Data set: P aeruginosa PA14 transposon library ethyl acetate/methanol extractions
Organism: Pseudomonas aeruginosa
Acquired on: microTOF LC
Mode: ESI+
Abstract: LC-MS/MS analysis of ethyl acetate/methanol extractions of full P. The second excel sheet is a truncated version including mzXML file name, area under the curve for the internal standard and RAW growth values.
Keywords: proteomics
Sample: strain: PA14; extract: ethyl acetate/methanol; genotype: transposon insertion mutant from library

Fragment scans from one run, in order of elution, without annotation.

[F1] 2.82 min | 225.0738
179.063	999
207.061	413
152.052	195
181.081	114
170.060	91
197.076	81
180.062	79
208.053	56
178.031	55
154.159	53

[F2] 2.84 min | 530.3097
229.157	999
155.083	364
127.089	207
383.231	150
217.135	123
230.160	107
286.177	99
120.083	87
245.130	87
302.152	54

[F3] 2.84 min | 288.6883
178.135	999
110.073	978
223.156	652
116.074	254
251.149	227
252.153	185
70.065	166
224.171	142
95.064	126
179.140	119

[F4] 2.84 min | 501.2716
230.116	999
213.090	484
337.224	451
261.127	362
183.152	255
136.076	219
120.086	215
133.061	205
233.130	198
387.196	188

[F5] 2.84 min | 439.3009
229.158	999
326.209	499
183.149	441
195.117	87
230.164	79
70.065	76
327.205	75
235.955	67
98.060	58
307.018	56

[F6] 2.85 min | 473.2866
229.157	999
230.155	300
217.132	267
70.065	138
245.135	100
183.158	65
83.055	62
235.222	57
378.652	55
324.190	52

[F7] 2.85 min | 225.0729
179.062	999
207.055	233
153.045	115
180.061	88
208.059	85
197.071	78
120.046	57
102.038	38
178.032	34
170.069	30

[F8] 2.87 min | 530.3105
229.158	999
155.083	287
127.088	179
230.159	103
284.140	65
217.133	43
302.154	42
120.082	37
70.066	32
274.157	30

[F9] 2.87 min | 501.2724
230.115	999
155.082	385
337.223	353
213.092	323
183.150	256
229.103	222
240.174	199
233.129	193
252.137	193
261.127	186

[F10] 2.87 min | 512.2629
136.076	999
217.138	576
233.132	466
359.211	350
230.121	298
502.263	266
284.141	263
70.067	188
337.232	180
149.050	174

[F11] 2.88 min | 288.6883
110.072	999
178.137	573
223.159	501
116.074	301
95.060	298
270.188	197
251.157	168
179.126	162
127.115	107
284.141	104

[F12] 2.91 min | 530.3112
229.158	999
155.083	304
127.089	191
230.159	102
284.142	70
302.152	44
217.135	42
70.066	37
120.082	36
183.151	34

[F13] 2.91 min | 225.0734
179.063	999
207.057	343
180.063	279
170.058	162
152.055	100
208.061	85
197.070	80
196.083	76
128.050	49
127.057	45

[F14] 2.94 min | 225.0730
179.062	999
207.058	434
225.070	156
180.065	147
197.073	82
208.071	57
153.049	44
181.084	42
182.077	38
152.051	36

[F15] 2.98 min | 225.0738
179.062	999
180.064	144
207.058	133
225.070	113
152.052	67
208.061	64
153.047	49
171.060	41
181.080	38

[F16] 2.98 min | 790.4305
383.229	999
229.157	688
286.177	427
530.295	394
384.231	287
155.083	280
261.126	229
408.196	181
337.226	172
120.083	137

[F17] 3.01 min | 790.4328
383.229	999
229.157	511
286.175	249
261.128	192
155.084	166
384.234	137
408.190	123
233.128	109
136.076	89
337.222	88

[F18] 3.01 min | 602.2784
217.134	999
245.130	738
340.136	478
116.069	181
167.083	164
460.672	117
360.200	114
343.124	97
223.180	95
439.297	93

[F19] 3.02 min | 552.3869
229.157	999
211.147	392
183.151	205
324.231	194
230.158	143
212.150	70
245.125	48
438.242	39
342.236	37
155.150	35

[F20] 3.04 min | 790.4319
383.230	999
229.156	643
286.179	398
384.229	297
233.129	163
217.137	157
261.126	156
530.299	138
230.156	126
390.180	119

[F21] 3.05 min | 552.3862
229.157	999
211.146	537
183.151	272
230.160	110
212.148	80
324.235	76
86.097	62
325.237	52
70.065	51
244.131	51

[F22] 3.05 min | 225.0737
179.062	999
207.055	487
180.066	172
208.058	107
181.077	80
152.049	74
196.087	57
150.016	39
153.046	37
197.078	34

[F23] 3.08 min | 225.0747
179.061	999
207.057	294
180.065	175
152.051	97
208.065	64
171.059	57
153.047	45
197.068	41
196.085	39
181.080	38

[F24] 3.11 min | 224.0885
179.061	999
207.056	338
180.064	131
208.058	75
197.074	69
224.086	68
181.079	66
152.049	59
171.055	42

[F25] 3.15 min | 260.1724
175.064	999
159.064	595
162.055	342
147.070	288
242.154	249
160.069	222
200.106	163
188.068	159
184.077	148
146.061	140

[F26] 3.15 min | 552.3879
229.157	999
211.144	515
324.226	394
183.149	333
441.223	129
325.216	114
280.137	110
373.091	110
386.669	110
459.756	110

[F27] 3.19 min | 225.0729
179.062	999
207.060	249
180.065	189
178.031	140
170.064	83
153.043	74
208.057	57
152.045	48
181.063	45
146.061	42

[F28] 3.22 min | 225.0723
179.061	999
178.034	436
207.054	385
180.062	199
152.048	144
181.064	134
120.046	94
130.038	82
208.063	80
171.060	75

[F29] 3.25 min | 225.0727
179.063	999
207.058	334
180.063	153
178.034	74
120.048	72
152.047	61
128.050	47
130.041	42
208.062	41
208.972	36

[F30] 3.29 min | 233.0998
187.052	999
205.061	554
215.083	454
159.057	337
188.053	327
131.062	140
175.061	112
160.063	75
176.068	65
173.082	52

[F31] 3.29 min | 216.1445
159.068	999
172.082	153
173.082	116
161.080	97
160.075	69
158.069	67
203.104	58
104.050	56
130.071	54
105.047	49

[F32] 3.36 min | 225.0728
179.062	999
207.057	292
180.065	154
153.046	66
171.058	60
152.052	57
208.062	55
197.075	37
129.048	33

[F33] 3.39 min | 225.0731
179.061	999
207.055	234
180.064	148
208.058	77
170.062	75
152.051	72
128.050	33
197.076	31

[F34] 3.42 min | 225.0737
179.063	999
207.057	389
180.064	123
208.059	67
152.050	67
197.072	50
153.048	38
171.056	36
170.061	32

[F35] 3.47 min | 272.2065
272.203	999
270.187	392
184.075	338
159.068	332
172.075	232
185.086	190
175.059	159
186.086	110
168.080	94
120.044	77

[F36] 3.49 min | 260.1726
175.065	999
159.069	342
188.075	315
146.061	207
186.093	191
147.067	148
172.077	123
258.154	108
176.068	97
174.048	72

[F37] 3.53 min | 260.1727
175.063	999
159.068	526
172.079	334
147.069	291
146.064	277
176.068	253
258.156	253
162.057	234
186.093	175
160.079	104

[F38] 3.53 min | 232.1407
175.063	999
230.158	364
147.065	301
159.067	234
146.064	204
176.070	126
186.050	123
118.062	111
104.051	100
172.070	89

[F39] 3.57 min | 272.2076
272.205	999
270.183	420
159.071	287
184.075	200
185.083	118
173.091	89
172.079	87
168.074	79
186.102	75
138.963	58

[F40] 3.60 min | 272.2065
159.068	999
270.189	852
185.081	687
184.076	644
172.079	319
162.055	240
173.084	218
160.076	208
168.079	204
198.098	179

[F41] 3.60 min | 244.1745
159.070	999
242.154	419
172.075	381
184.077	352
175.067	247
185.088	238
160.073	219
186.082	152
212.103	143
154.078	133

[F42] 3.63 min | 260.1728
175.064	999
159.069	303
147.068	299
176.068	238
160.072	143
162.060	132
172.079	118
130.069	85
200.077	82
188.073	71

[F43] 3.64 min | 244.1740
244.171	999
159.069	710
175.069	299
146.060	232
172.075	219
242.154	202
160.075	103
185.091	91
184.081	89
202.088	86

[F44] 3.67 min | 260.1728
175.064	999
159.069	528
147.071	247
172.078	232
146.064	190
198.093	188
186.085	185
188.074	180
176.069	166
189.075	120

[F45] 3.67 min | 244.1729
244.170	999
159.069	591
172.077	323
184.076	210
242.158	160
160.070	103
175.064	102
173.080	84
174.060	77
185.082	71

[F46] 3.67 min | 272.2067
270.188	999
172.079	789
159.069	702
185.084	425
184.078	327
168.077	178
198.087	163
202.104	118
173.088	116
186.086	107

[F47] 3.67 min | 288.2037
270.188	999
184.075	536
271.193	467
160.074	458
183.068	438
172.074	408
286.181	393
159.072	354
198.087	325
175.061	310

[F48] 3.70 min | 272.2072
159.070	999
270.183	878
184.076	872
172.080	621
185.085	479
186.084	471
173.088	238
168.083	218
175.070	204
188.075	119

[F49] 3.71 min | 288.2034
270.186	999
286.182	436
175.065	290
159.071	253
146.061	204
160.068	197
271.185	145
198.100	140
143.095	123
186.062	118

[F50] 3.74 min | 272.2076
159.071	999
270.188	922
184.075	564
185.082	513
172.076	422
173.081	215
186.087	206
160.074	203
145.054	166
168.080	166

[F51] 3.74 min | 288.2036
286.184	999
184.077	789
270.192	656
172.075	603
198.094	570
175.069	553
159.068	537
186.085	293
183.070	281
160.069	256

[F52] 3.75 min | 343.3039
240.233	999
241.234	186
97.097	101
214.086	82
99.117	80
74.060	78
157.069	78
172.070	78
183.177	78
123.108	75

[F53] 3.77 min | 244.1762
244.173	999
159.069	601
172.075	185
184.080	144
185.084	107
175.066	102
242.148	56
160.073	55
130.071	53
173.083	52

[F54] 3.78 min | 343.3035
240.234	999
183.180	134
241.236	121
184.130	90
224.066	90
291.016	74
225.060	67
200.072	62
297.049	62
260.173	59

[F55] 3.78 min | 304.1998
286.178	999
159.069	200
287.183	155
172.078	146
175.064	133
200.072	120
109.097	117
146.064	114
228.111	105
266.160	101

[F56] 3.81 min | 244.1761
159.068	999
172.075	524
242.154	518
184.078	301
160.071	191
175.063	113
133.053	80
173.077	80
189.075	80
186.077	72

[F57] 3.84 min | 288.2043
270.186	999
159.069	439
271.189	220
286.184	212
172.075	156
175.060	146
160.076	139
186.086	116
184.076	99
185.080	91

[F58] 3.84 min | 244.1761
159.069	999
172.074	443
242.153	317
198.093	252
175.065	215
184.081	185
147.065	166
160.072	138
146.064	136
145.056	112

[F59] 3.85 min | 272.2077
184.075	999
270.186	974
159.069	504
185.084	410
172.076	335
175.059	262
160.073	169
173.084	136
130.065	94
186.084	85

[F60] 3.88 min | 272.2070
159.068	999
270.186	919
172.076	823
184.077	732
185.082	410
186.092	304
160.072	163
175.057	148
173.084	119
198.089	109
